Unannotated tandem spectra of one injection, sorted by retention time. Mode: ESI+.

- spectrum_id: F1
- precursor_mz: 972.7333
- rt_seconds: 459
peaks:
972.7275 = 100%,
954.7183 = 84%,
630.6133 = 72%,
648.6355 = 16%,
264.2667 = 11%,
612.5990 = 7%,
792.6719 = 4%,
810.6747 = 2%,
912.6619 = 2%
END

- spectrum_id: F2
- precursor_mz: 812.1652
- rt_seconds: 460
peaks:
809.6468 = 100%,
810.6523 = 78%,
788.6699 = 64%,
787.6614 = 60%,
184.0727 = 59%,
812.1578 = 46%,
752.5823 = 41%,
750.5784 = 23%,
628.5961 = 22%,
776.5906 = 18%,
751.5669 = 16%,
626.5759 = 12%,
777.5847 = 11%,
652.6055 = 10%
END

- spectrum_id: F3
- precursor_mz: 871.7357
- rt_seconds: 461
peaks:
813.6857 = 100%,
871.7364 = 19%,
184.0740 = 14%,
811.6631 = 4%
END

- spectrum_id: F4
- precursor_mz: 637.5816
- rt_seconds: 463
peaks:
602.5222 = 100%,
340.2928 = 17%,
620.5312 = 17%,
339.2896 = 14%,
338.2773 = 14%,
337.2727 = 13%
END

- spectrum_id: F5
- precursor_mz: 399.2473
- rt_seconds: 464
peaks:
299.1644 = 100%,
199.0752 = 61%,
382.3398 = 37%,
256.9696 = 19%,
338.9617 = 13%,
381.3124 = 9%,
88.1104 = 7%,
83.0920 = 4%,
88.1160 = 2%
END

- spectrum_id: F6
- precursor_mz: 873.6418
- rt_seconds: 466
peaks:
815.6910 = 100%,
873.6548 = 35%,
184.0736 = 13%,
814.6864 = 11%,
814.5801 = 4%,
835.6592 = 3%,
185.0760 = 3%
END

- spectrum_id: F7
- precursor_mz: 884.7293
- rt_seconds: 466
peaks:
826.6672 = 100%,
184.0725 = 10%,
824.6797 = 6%,
835.6771 = 5%,
824.6371 = 3%,
790.5981 = 3%,
832.6462 = 3%,
836.6787 = 2%
END

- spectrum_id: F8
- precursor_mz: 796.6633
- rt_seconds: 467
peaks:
778.6578 = 100%,
616.6019 = 46%,
184.0718 = 25%,
737.6144 = 15%,
262.2506 = 14%,
598.5989 = 14%,
655.5555 = 5%,
737.5590 = 4%,
613.6358 = 3%,
737.5363 = 3%,
634.6291 = 3%,
779.5581 = 3%,
250.2513 = 3%,
634.5984 = 2%
END

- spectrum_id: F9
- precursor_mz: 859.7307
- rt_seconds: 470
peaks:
801.6829 = 100%,
859.7332 = 23%,
184.0736 = 16%
END

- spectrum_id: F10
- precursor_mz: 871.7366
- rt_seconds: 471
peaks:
813.6830 = 100%,
871.7382 = 52%,
184.0732 = 13%,
766.6556 = 5%,
811.6683 = 4%,
784.6635 = 3%
END

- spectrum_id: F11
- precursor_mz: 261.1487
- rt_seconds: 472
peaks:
98.9752 = 100%,
201.0604 = 34%,
141.0048 = 32%,
226.1859 = 23%,
261.1474 = 19%,
99.9800 = 18%,
200.0613 = 17%,
158.9972 = 15%,
219.1194 = 13%,
113.0644 = 13%,
160.0016 = 11%,
140.0074 = 11%,
88.1201 = 8%,
160.0347 = 8%
END

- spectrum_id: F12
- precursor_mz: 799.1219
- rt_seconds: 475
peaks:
391.2847 = 100%,
392.2864 = 46%,
149.0228 = 36%,
339.2866 = 23%,
577.5120 = 21%,
279.1635 = 13%,
577.5477 = 9%,
167.0298 = 8%,
739.5634 = 7%,
184.0826 = 5%,
150.0290 = 5%,
279.1476 = 2%
END

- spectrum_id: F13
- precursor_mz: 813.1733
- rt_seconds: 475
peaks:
801.6790 = 100%,
802.6851 = 95%,
184.0733 = 72%,
813.1738 = 60%,
765.5943 = 25%,
764.5883 = 23%,
640.5939 = 10%,
641.5958 = 6%,
764.6161 = 5%,
185.0765 = 4%,
794.6635 = 3%,
628.5363 = 3%,
783.6666 = 2%
END

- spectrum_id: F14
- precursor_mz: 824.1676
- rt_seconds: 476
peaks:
764.5922 = 100%,
640.5993 = 65%,
765.5960 = 25%,
824.1682 = 18%,
641.6015 = 12%
END

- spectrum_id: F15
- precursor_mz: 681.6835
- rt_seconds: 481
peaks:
664.4583 = 100%,
681.6843 = 55%,
608.3963 = 30%,
59.0633 = 23%,
88.1135 = 18%,
496.2709 = 16%,
576.5679 = 10%,
552.3254 = 9%,
495.2635 = 8%,
607.3887 = 6%,
60.0827 = 5%,
594.5762 = 5%,
439.2055 = 4%,
604.5699 = 4%
END

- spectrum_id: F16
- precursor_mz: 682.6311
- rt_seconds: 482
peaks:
682.6287 = 100%,
665.4619 = 18%,
88.1132 = 11%,
664.6303 = 6%,
369.3582 = 4%,
646.6132 = 4%,
59.0628 = 3%,
553.3289 = 3%,
383.3071 = 3%,
647.5422 = 3%,
609.4059 = 3%,
577.5445 = 3%,
609.3875 = 3%,
497.2691 = 3%
END

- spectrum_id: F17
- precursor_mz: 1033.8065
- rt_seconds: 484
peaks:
643.5274 = 100%,
1033.8121 = 61%,
413.2662 = 27%,
642.5800 = 15%
END

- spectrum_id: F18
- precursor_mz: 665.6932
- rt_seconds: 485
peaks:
630.5511 = 100%,
648.5586 = 36%,
366.3057 = 19%,
340.2924 = 18%,
219.1737 = 18%,
339.2902 = 18%,
365.3044 = 17%,
602.5797 = 13%,
220.1759 = 10%,
665.6904 = 10%,
368.3161 = 10%,
165.0902 = 9%,
88.1144 = 5%,
483.3571 = 5%
END

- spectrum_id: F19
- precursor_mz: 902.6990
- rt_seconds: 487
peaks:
902.6987 = 100%,
815.7007 = 36%,
184.0733 = 12%,
843.6093 = 2%,
844.6797 = 1%
END

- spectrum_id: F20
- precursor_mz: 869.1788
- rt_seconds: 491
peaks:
837.6801 = 100%,
869.1790 = 34%,
778.6083 = 17%,
654.6192 = 10%,
841.6146 = 10%,
841.5843 = 5%,
838.6883 = 4%,
717.6229 = 2%
END

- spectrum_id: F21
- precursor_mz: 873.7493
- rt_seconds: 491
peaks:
815.7008 = 100%,
873.7520 = 23%,
184.0736 = 16%,
786.6047 = 2%
END

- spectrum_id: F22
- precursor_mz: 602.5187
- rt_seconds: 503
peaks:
602.5178 = 100%,
88.1123 = 39%,
525.2165 = 1%
END

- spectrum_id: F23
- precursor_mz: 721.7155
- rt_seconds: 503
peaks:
604.5996 = 100%,
721.7183 = 57%,
622.6111 = 37%,
370.3554 = 24%,
264.2696 = 23%,
369.3500 = 16%,
586.5911 = 15%,
630.6143 = 9%,
321.2111 = 7%,
661.5100 = 7%,
580.5398 = 6%,
282.2786 = 6%,
405.3259 = 5%,
686.5540 = 5%
END

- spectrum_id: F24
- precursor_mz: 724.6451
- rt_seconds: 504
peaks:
102.1276 = 100%,
88.1133 = 20%,
605.6042 = 20%,
604.6030 = 17%,
521.4594 = 16%,
370.3542 = 14%,
264.2697 = 13%,
103.1308 = 12%,
371.3596 = 12%,
609.5783 = 7%,
607.6240 = 7%,
689.5756 = 7%,
623.6174 = 7%,
369.3559 = 6%
END

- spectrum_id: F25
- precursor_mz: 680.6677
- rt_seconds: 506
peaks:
680.6631 = 100%,
59.0628 = 11%,
663.4506 = 8%,
383.3137 = 5%,
575.5002 = 4%,
409.3296 = 4%,
604.6017 = 4%,
407.3133 = 3%,
607.3925 = 3%,
381.2998 = 2%,
547.4663 = 2%,
551.3282 = 2%,
435.3481 = 2%,
463.3754 = 2%
END

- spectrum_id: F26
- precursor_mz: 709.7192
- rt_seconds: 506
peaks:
709.7156 = 100%,
88.1134 = 36%,
604.5991 = 20%,
622.6105 = 8%,
264.2677 = 3%,
586.5920 = 2%
END

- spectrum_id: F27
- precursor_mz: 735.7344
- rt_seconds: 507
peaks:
735.7303 = 100%,
88.1134 = 31%,
630.6152 = 21%,
648.6271 = 9%,
264.2679 = 3%,
612.5923 = 1%,
612.6154 = 1%,
733.3884 = 1%
END

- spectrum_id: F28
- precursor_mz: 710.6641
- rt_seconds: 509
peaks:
88.1141 = 100%,
605.6021 = 52%,
623.6105 = 17%,
89.1169 = 12%,
604.6065 = 8%,
236.2357 = 5%,
666.5784 = 4%,
708.4977 = 3%,
587.5929 = 3%,
586.5886 = 3%,
575.5934 = 3%,
237.2394 = 3%
END

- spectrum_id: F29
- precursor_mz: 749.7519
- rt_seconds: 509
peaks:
749.7495 = 100%,
102.1297 = 28%,
689.6082 = 7%,
630.6293 = 6%,
632.6375 = 6%,
371.3519 = 6%,
648.6320 = 4%,
632.6063 = 4%,
264.2620 = 3%,
732.6920 = 2%,
650.6573 = 2%,
631.6240 = 2%,
88.1163 = 2%,
265.2737 = 2%
END

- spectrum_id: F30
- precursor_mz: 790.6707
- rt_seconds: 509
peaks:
790.6653 = 100%,
605.5463 = 32%,
705.5652 = 12%,
88.1127 = 8%,
184.0746 = 6%,
647.5738 = 4%,
645.5425 = 3%,
705.5972 = 3%,
649.6658 = 3%,
703.5533 = 2%,
773.6297 = 2%,
670.6035 = 2%,
772.5677 = 1%,
722.3829 = 1%
END

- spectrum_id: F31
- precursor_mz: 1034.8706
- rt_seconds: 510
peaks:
644.5970 = 100%,
1034.8630 = 74%,
413.2657 = 12%,
1017.8099 = 3%,
1017.7781 = 3%
END

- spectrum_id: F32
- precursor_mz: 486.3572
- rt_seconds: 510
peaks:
486.3616 = 100%,
88.1148 = 45%
END

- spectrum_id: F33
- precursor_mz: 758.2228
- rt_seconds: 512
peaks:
758.2206 = 100%,
281.0509 = 16%,
503.1063 = 13%,
429.0872 = 9%,
341.0173 = 7%,
355.0692 = 5%,
415.0363 = 5%,
221.0839 = 3%,
147.0660 = 2%,
207.0318 = 1%,
326.9659 = 1%,
184.0721 = 1%,
295.1060 = 1%,
266.9999 = 1%
END

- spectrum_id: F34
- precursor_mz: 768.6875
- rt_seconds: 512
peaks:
768.6830 = 100%,
88.1131 = 20%,
627.5183 = 2%,
579.5570 = 2%,
389.3047 = 2%,
184.0741 = 1%,
282.2827 = 1%,
627.5515 = 1%,
686.5701 = 1%,
686.5999 = 1%,
681.5623 = 1%,
308.2917 = 1%
END

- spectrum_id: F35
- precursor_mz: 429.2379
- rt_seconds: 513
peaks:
429.2413 = 100%,
165.0905 = 61%,
205.1230 = 10%,
88.1145 = 9%,
411.3632 = 9%,
163.1113 = 7%,
219.1416 = 7%,
177.0884 = 5%,
102.1299 = 4%,
383.3374 = 3%,
191.1386 = 3%,
215.1415 = 3%,
175.1109 = 3%,
89.1153 = 3%
END

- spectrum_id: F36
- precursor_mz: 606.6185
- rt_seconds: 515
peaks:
606.6146 = 100%,
588.6065 = 20%,
266.2836 = 15%,
340.3554 = 7%,
284.2914 = 4%,
589.5933 = 1%
END

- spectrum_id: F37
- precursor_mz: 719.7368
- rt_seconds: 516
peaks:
719.7355 = 100%,
88.1120 = 20%,
370.3507 = 10%,
618.6167 = 6%,
369.3548 = 6%,
702.5416 = 5%,
632.6229 = 5%,
282.2788 = 4%,
339.2931 = 4%,
701.5043 = 3%,
315.2010 = 3%,
607.4670 = 2%,
660.1489 = 2%,
633.6576 = 2%
END

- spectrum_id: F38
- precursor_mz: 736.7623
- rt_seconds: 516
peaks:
619.6213 = 100%,
701.5806 = 87%,
88.1129 = 70%,
631.6252 = 38%,
637.6430 = 36%,
719.5950 = 26%,
701.5477 = 26%,
179.0024 = 24%,
431.2823 = 23%,
602.5577 = 22%,
683.5722 = 21%,
265.2694 = 19%,
264.2681 = 18%,
618.6081 = 18%
END

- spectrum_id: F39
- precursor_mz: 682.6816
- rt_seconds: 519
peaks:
682.6754 = 100%,
619.6223 = 55%,
637.6305 = 21%,
665.4604 = 18%,
264.2672 = 13%,
601.6099 = 9%,
265.2742 = 7%,
369.3525 = 6%,
59.0646 = 6%,
609.3994 = 6%,
658.6107 = 5%,
439.3822 = 5%,
465.3896 = 4%,
665.4312 = 4%
END

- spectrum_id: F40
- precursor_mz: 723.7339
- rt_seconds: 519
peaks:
723.7338 = 100%,
88.1135 = 38%,
618.6182 = 23%,
370.3552 = 13%,
369.3517 = 11%,
636.6295 = 9%,
264.2684 = 3%,
600.6081 = 2%,
688.5729 = 2%,
282.2791 = 1%,
706.5890 = 1%
END

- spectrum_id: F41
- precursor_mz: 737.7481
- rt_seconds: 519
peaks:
737.7477 = 100%,
102.1289 = 39%,
618.6147 = 13%,
620.6217 = 9%,
59.0633 = 5%,
702.5762 = 5%,
636.6274 = 4%,
638.6351 = 3%,
579.5367 = 3%,
619.6277 = 3%,
88.1133 = 3%,
264.2694 = 2%,
720.5862 = 2%,
650.6478 = 2%
END

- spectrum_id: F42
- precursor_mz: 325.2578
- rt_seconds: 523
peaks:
88.1140 = 100%,
208.1696 = 24%,
238.1608 = 18%,
181.0582 = 17%,
242.1795 = 15%,
308.2548 = 12%,
182.1288 = 11%,
180.1675 = 10%,
238.1489 = 10%,
196.1414 = 9%,
242.1920 = 9%,
127.0857 = 6%,
84.0837 = 6%,
242.1521 = 5%
END

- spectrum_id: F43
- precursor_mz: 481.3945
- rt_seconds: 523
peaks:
481.4004 = 100%,
88.1137 = 39%,
89.1160 = 19%,
413.2638 = 12%,
90.1257 = 4%,
90.1172 = 3%,
354.2101 = 2%,
394.2823 = 1%,
84.0831 = 1%
END

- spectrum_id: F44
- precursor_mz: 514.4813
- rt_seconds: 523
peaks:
514.4807 = 100%,
88.1125 = 86%,
413.2671 = 41%,
427.2884 = 7%,
419.3477 = 3%
END

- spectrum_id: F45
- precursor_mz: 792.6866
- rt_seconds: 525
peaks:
792.6813 = 100%,
88.1129 = 14%,
607.5590 = 3%,
308.2975 = 2%,
651.5353 = 1%,
387.2877 = 1%,
774.5633 = 1%,
575.4929 = 1%,
606.5776 = 1%,
184.0679 = 1%,
89.1178 = 1%
END

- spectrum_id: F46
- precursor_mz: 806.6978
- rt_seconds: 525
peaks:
806.6963 = 100%,
184.0735 = 37%,
743.4517 = 30%,
102.1278 = 20%,
721.4652 = 20%,
415.2732 = 16%,
414.2675 = 15%,
747.5019 = 12%,
416.2741 = 9%,
88.1143 = 8%,
623.4977 = 7%,
413.2699 = 6%,
746.5097 = 6%,
519.4443 = 6%
END

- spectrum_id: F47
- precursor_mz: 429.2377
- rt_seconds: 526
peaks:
429.2415 = 100%,
165.0889 = 99%,
163.1106 = 16%,
177.0920 = 14%,
191.1071 = 13%,
149.0940 = 7%,
205.1203 = 7%,
219.1340 = 7%,
233.1540 = 7%,
401.3347 = 6%,
359.2960 = 6%,
88.1142 = 6%,
383.3394 = 5%,
289.2107 = 5%
END

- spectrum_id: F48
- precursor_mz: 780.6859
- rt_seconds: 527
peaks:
780.6794 = 100%,
745.6230 = 26%,
102.1282 = 11%,
475.3286 = 5%,
763.6344 = 4%,
721.4807 = 4%,
88.1139 = 2%,
184.0730 = 2%,
597.5017 = 2%,
744.4529 = 2%,
597.4759 = 2%,
549.4930 = 2%,
575.5056 = 2%,
703.5903 = 2%
END

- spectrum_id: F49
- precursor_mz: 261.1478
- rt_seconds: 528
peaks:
98.9765 = 100%,
160.0367 = 45%,
141.0081 = 31%,
140.0051 = 29%,
99.9778 = 25%,
201.0680 = 24%,
159.9942 = 19%,
244.1623 = 17%,
201.1049 = 15%,
177.0768 = 15%,
202.0688 = 12%,
159.0287 = 11%,
226.1831 = 11%,
158.9926 = 10%
END

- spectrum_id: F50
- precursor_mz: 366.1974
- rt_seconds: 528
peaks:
279.0926 = 100%,
88.1132 = 63%,
366.2002 = 30%,
201.0480 = 9%,
223.1085 = 6%,
349.2934 = 5%,
283.1328 = 3%,
282.1735 = 2%,
331.2516 = 2%,
181.0578 = 2%
END

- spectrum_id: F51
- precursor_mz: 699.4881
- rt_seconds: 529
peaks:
699.4939 = 100%,
601.5162 = 18%,
579.5353 = 14%,
370.3545 = 4%,
369.3537 = 3%,
697.4340 = 1%,
697.2822 = 1%,
672.6333 = 1%,
331.1898 = 1%,
447.2635 = 1%,
682.5450 = 1%,
672.6130 = 1%,
402.3530 = 1%,
429.2334 = 1%
END

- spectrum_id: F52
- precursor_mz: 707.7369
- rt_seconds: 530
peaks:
707.7352 = 100%,
88.1145 = 25%,
524.4764 = 17%,
690.7173 = 15%,
523.4725 = 14%,
608.6385 = 11%,
620.6281 = 5%,
369.3605 = 4%,
524.4556 = 4%,
434.3348 = 3%,
59.0618 = 2%,
149.1045 = 2%,
602.6116 = 2%,
672.6255 = 2%
END

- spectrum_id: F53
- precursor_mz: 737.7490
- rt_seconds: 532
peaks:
737.7468 = 100%,
88.1137 = 66%,
632.6337 = 50%,
650.6447 = 22%,
264.2687 = 9%,
614.6224 = 4%,
735.3975 = 2%
END

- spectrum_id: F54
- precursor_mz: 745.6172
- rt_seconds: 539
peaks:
745.6116 = 100%,
687.6422 = 18%,
686.6419 = 10%,
59.0626 = 5%,
184.0705 = 2%,
728.5776 = 2%,
685.4894 = 2%,
523.4548 = 2%,
310.3018 = 2%,
685.5515 = 2%,
308.2894 = 1%,
337.2718 = 1%,
317.2087 = 1%,
102.1291 = 1%
END

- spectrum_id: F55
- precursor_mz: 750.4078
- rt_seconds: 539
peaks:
709.3771 = 100%,
750.4048 = 19%,
88.1122 = 2%
END

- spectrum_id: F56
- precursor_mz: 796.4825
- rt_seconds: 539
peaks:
796.4780 = 100%,
709.3747 = 17%,
573.4842 = 4%,
745.4927 = 4%,
778.6923 = 4%,
184.0740 = 3%,
763.5099 = 3%,
525.3878 = 2%,
778.7167 = 2%,
499.3775 = 2%,
769.4284 = 2%,
779.5524 = 2%,
516.4646 = 1%,
523.4420 = 1%
END

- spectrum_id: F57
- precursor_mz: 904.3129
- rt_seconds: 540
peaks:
904.3116 = 100%,
631.4944 = 79%,
577.5105 = 36%,
88.1124 = 23%,
605.4848 = 20%,
605.4604 = 16%,
869.7179 = 15%,
887.5673 = 14%,
674.6565 = 11%,
184.0696 = 8%,
887.5897 = 8%,
887.7211 = 8%,
293.2058 = 8%,
595.4730 = 7%
END

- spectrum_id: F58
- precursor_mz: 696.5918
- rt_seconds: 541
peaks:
696.5990 = 100%,
369.3519 = 78%,
581.5407 = 19%,
678.6788 = 14%,
311.2221 = 11%,
293.2107 = 10%,
439.3778 = 4%,
423.3479 = 4%,
495.4419 = 4%,
679.5695 = 4%,
591.5319 = 4%,
397.3333 = 4%,
409.3301 = 3%,
479.4048 = 3%
END

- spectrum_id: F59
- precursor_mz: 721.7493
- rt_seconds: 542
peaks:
721.7576 = 100%,
88.1133 = 26%,
59.0630 = 17%,
580.5446 = 17%,
370.3522 = 15%,
451.2209 = 13%,
634.6487 = 11%,
369.3520 = 11%,
622.6530 = 8%,
653.6597 = 7%,
338.2779 = 5%,
703.6953 = 5%,
686.6066 = 4%,
337.2723 = 4%
END

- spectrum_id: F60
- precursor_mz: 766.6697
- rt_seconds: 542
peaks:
88.1127 = 100%,
100.1132 = 84%,
102.1287 = 62%,
184.0713 = 18%,
581.5427 = 13%
END

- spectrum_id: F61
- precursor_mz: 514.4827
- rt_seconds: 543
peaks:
514.4797 = 100%,
88.1137 = 88%,
413.2587 = 34%,
116.1446 = 7%,
289.9687 = 6%,
328.1978 = 3%,
102.1250 = 2%
END

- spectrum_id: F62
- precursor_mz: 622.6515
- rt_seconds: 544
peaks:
622.6454 = 100%,
604.6377 = 28%,
268.2994 = 20%,
354.3726 = 8%,
605.6137 = 3%,
286.3072 = 3%,
282.3118 = 2%,
620.6479 = 1%,
340.3610 = 1%
END

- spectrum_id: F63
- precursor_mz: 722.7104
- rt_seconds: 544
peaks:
722.7093 = 100%,
59.0626 = 9%,
521.4563 = 7%,
646.6502 = 3%,
449.3625 = 3%,
425.3597 = 3%,
465.3952 = 2%,
522.5247 = 2%,
549.4896 = 2%,
589.5204 = 2%,
451.3797 = 2%,
423.3488 = 2%,
477.3900 = 2%,
493.4209 = 2%
END

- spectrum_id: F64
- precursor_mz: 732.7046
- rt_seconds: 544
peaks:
732.6971 = 100%,
88.1137 = 10%,
370.3595 = 5%,
369.3545 = 3%,
646.6345 = 3%,
371.3556 = 3%,
184.0716 = 3%,
664.6528 = 2%,
549.4821 = 2%,
646.6624 = 2%,
697.5787 = 2%,
264.2647 = 1%,
547.3459 = 1%,
697.6113 = 1%
END

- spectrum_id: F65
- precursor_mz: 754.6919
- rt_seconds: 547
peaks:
754.6851 = 100%,
88.1129 = 24%,
551.5027 = 16%,
577.5162 = 8%,
523.4744 = 6%,
667.6819 = 3%,
495.4420 = 2%,
102.1286 = 1%,
467.4062 = 1%,
481.3927 = 1%,
713.3847 = 1%,
737.6251 = 1%,
649.6619 = 1%,
672.6408 = 1%
END

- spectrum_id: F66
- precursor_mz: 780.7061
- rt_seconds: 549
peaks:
780.7028 = 100%,
88.1137 = 28%,
549.4871 = 16%,
577.5215 = 9%,
745.6238 = 7%,
521.4578 = 2%,
763.6451 = 1%,
475.3332 = 1%,
523.4739 = 1%,
727.6205 = 1%,
493.4244 = 1%,
763.6150 = 1%,
721.4767 = 1%,
481.3865 = 1%
END

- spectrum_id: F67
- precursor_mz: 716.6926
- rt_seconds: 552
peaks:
716.6906 = 100%,
59.0631 = 29%
END

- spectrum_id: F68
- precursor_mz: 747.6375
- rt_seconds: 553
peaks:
747.6313 = 100%,
88.1135 = 37%,
89.1161 = 9%,
681.6253 = 8%,
687.6304 = 7%,
59.0633 = 5%,
524.4808 = 3%,
69.0474 = 3%,
102.1287 = 3%,
640.6270 = 2%,
679.6201 = 2%,
88.0777 = 1%,
413.2656 = 1%,
641.6227 = 1%
END

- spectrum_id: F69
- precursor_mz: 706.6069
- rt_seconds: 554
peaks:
369.3511 = 100%,
706.6074 = 53%,
367.3348 = 39%,
671.5725 = 33%,
303.2335 = 6%,
629.5252 = 5%,
689.5856 = 4%,
147.1177 = 4%,
689.7109 = 4%,
161.1322 = 4%,
175.1462 = 4%,
689.7418 = 4%,
688.5944 = 3%,
686.6215 = 3%
END

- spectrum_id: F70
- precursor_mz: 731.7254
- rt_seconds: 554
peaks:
731.7234 = 100%,
74.0983 = 17%,
640.6241 = 9%,
671.5933 = 5%,
184.0745 = 4%,
671.6525 = 2%,
475.4796 = 1%,
452.3383 = 1%,
88.1136 = 1%,
503.4914 = 1%,
369.3457 = 1%,
713.7047 = 1%,
311.3116 = 1%,
671.5658 = 1%
END

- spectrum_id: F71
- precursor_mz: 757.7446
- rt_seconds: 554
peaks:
757.7452 = 100%,
100.1125 = 25%,
697.5872 = 15%,
337.2396 = 5%,
338.2465 = 5%,
83.0875 = 1%,
696.5771 = 1%,
755.3531 = 1%,
397.2917 = 1%,
398.2927 = 1%,
55.0571 = 1%,
491.4114 = 1%,
696.6027 = 1%
END

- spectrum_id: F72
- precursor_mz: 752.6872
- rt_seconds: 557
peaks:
752.6837 = 100%,
88.1135 = 17%,
711.3894 = 4%,
369.3553 = 2%,
750.2636 = 1%,
361.2712 = 1%,
692.4827 = 1%,
89.1130 = 1%,
59.0622 = 1%,
324.2817 = 1%,
454.4075 = 1%,
460.3952 = 1%,
74.0966 = 1%,
392.3104 = 1%
END

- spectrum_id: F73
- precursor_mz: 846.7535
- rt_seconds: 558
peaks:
846.7478 = 100%,
102.1280 = 21%,
759.5667 = 7%,
786.6910 = 3%,
828.7273 = 2%,
590.4769 = 2%,
661.6080 = 2%,
551.4966 = 2%,
829.6544 = 2%,
549.4781 = 1%,
184.0707 = 1%,
589.4776 = 1%,
828.7639 = 1%,
817.6010 = 1%
END

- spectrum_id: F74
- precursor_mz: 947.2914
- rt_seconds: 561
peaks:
947.2845 = 100%,
59.0628 = 4%,
862.5865 = 1%,
793.6124 = 1%,
887.6046 = 1%,
793.6476 = 1%,
944.2684 = 1%,
805.6088 = 1%,
893.6764 = 1%,
862.6130 = 1%
END

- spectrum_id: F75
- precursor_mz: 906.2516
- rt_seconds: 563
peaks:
906.2591 = 100%,
429.0882 = 16%,
355.0705 = 10%,
341.0179 = 4%,
281.0524 = 3%,
221.0836 = 3%,
503.1053 = 1%,
295.0993 = 1%,
415.0373 = 1%,
400.9837 = 1%,
889.2173 = 1%,
207.0316 = 1%,
369.1208 = 1%
END

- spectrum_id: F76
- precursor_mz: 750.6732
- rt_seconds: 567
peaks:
750.6652 = 100%,
549.4857 = 32%,
88.1129 = 10%,
477.3921 = 8%,
479.4099 = 6%,
521.4547 = 4%,
493.4243 = 4%,
451.3755 = 3%,
505.4201 = 3%,
563.5004 = 2%,
533.4604 = 2%,
507.4414 = 2%,
732.7248 = 1%,
495.4291 = 1%
END

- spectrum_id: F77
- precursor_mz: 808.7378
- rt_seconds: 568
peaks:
808.7341 = 100%,
88.1133 = 49%,
577.5167 = 18%,
549.4872 = 7%,
521.4523 = 3%,
791.6638 = 1%,
806.1674 = 1%
END

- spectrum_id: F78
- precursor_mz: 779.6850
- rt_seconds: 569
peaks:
779.6838 = 100%,
744.6212 = 16%,
59.0632 = 11%,
474.3313 = 3%,
762.6378 = 3%,
221.0489 = 2%,
726.6122 = 2%,
473.3244 = 1%,
222.0476 = 1%,
714.5827 = 1%,
777.2086 = 1%,
462.2967 = 1%,
492.3429 = 1%,
761.6591 = 1%
END

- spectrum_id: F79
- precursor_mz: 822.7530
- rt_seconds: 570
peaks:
822.7457 = 100%,
102.1283 = 27%,
542.4875 = 2%,
805.6822 = 1%,
820.6084 = 1%,
566.4884 = 1%,
805.6403 = 1%,
100.1120 = 1%,
745.6229 = 1%,
575.5041 = 1%,
820.1489 = 1%,
184.0697 = 1%,
787.6246 = 1%,
101.1122 = 1%
END

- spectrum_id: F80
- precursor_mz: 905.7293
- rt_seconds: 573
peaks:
905.7197 = 100%,
845.6104 = 51%,
820.6516 = 39%,
59.0639 = 10%,
88.1125 = 8%,
846.6201 = 8%,
847.6538 = 5%,
605.5204 = 5%,
603.5439 = 4%,
769.6200 = 4%,
618.5151 = 4%,
547.4681 = 3%,
769.6448 = 3%,
467.4044 = 3%
END

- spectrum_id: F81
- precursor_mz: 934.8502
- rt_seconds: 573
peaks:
623.5038 = 100%,
917.7256 = 41%,
88.1129 = 37%,
625.5197 = 27%,
599.5046 = 16%,
770.6313 = 15%,
899.7582 = 9%,
633.5022 = 8%,
589.4747 = 8%,
661.4784 = 7%,
621.5048 = 6%,
827.6481 = 6%,
615.5008 = 5%,
874.5875 = 5%
END

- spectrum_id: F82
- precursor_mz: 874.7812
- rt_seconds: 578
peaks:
874.7795 = 100%,
102.1280 = 24%,
787.6005 = 2%,
601.5268 = 2%,
575.5037 = 2%,
618.5255 = 1%,
872.6816 = 1%,
589.5004 = 1%,
577.5073 = 1%,
100.1134 = 1%,
857.6945 = 1%,
857.7535 = 1%,
573.4870 = 1%,
822.6671 = 1%
END

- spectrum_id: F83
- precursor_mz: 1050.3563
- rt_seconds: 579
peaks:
1050.3414 = 100%,
184.0742 = 51%,
822.6713 = 46%,
821.6498 = 19%,
88.1119 = 17%,
795.6543 = 16%,
990.4475 = 12%,
997.6207 = 6%,
822.6420 = 4%
END

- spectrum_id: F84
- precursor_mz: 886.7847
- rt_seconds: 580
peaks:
886.7776 = 100%,
88.1133 = 29%,
575.5021 = 28%,
869.7192 = 7%,
601.5192 = 3%,
599.4967 = 3%,
573.4832 = 3%,
587.4659 = 1%,
615.4968 = 1%
END

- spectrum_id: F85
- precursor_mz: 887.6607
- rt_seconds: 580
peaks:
576.5052 = 100%,
88.1133 = 84%,
575.4999 = 52%,
870.7263 = 30%,
89.1166 = 9%,
600.5043 = 8%,
602.5201 = 7%,
574.4901 = 5%,
821.6587 = 4%,
601.5197 = 4%,
573.4797 = 4%,
588.4676 = 3%,
599.5015 = 3%,
616.4969 = 3%
END

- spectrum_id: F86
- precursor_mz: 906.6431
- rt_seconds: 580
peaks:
821.6619 = 100%,
906.6377 = 85%,
824.6732 = 4%,
848.6796 = 3%,
862.6616 = 2%
END

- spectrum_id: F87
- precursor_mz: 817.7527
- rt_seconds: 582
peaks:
522.4602 = 100%,
521.4568 = 51%,
800.6854 = 50%,
600.5075 = 38%,
572.4763 = 32%,
544.4456 = 31%,
546.4608 = 28%,
520.4448 = 26%,
574.4912 = 25%,
518.4293 = 22%,
519.4422 = 16%,
543.4411 = 13%,
571.4722 = 13%,
782.6742 = 13%
END

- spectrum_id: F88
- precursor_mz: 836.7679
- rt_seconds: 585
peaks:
836.7653 = 100%,
88.1136 = 58%,
577.5172 = 16%,
549.4858 = 7%
END

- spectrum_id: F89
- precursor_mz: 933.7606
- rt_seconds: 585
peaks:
933.7668 = 100%,
848.6815 = 25%,
873.6699 = 4%,
59.0632 = 3%,
875.6924 = 3%,
772.6542 = 2%,
771.6616 = 1%,
897.6996 = 1%,
916.7257 = 1%,
873.6348 = 1%,
873.7224 = 1%
END

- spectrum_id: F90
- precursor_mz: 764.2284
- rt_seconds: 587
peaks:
579.5247 = 100%,
617.1627 = 94%,
102.1276 = 71%,
579.5416 = 64%,
617.1816 = 25%,
493.4302 = 22%,
519.4269 = 15%,
465.3932 = 15%,
60.0821 = 13%,
102.1367 = 10%,
491.3976 = 7%,
88.1112 = 6%
END

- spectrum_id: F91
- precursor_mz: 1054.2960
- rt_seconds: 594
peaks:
1054.2933 = 100%,
355.0703 = 11%,
429.0869 = 8%,
503.1127 = 5%,
281.0523 = 4%,
221.0820 = 3%,
184.0726 = 2%,
577.1225 = 2%,
295.1057 = 2%,
341.0154 = 1%,
369.1208 = 1%,
1037.2548 = 1%,
267.0007 = 1%,
1037.2926 = 1%
END

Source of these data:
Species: Homo sapiens
Study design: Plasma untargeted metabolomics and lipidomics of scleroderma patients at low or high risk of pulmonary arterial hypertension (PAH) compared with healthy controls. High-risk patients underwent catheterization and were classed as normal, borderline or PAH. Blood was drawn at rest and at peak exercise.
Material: plasma
Treatment: peak exercise
Clinical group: healthy control
Method: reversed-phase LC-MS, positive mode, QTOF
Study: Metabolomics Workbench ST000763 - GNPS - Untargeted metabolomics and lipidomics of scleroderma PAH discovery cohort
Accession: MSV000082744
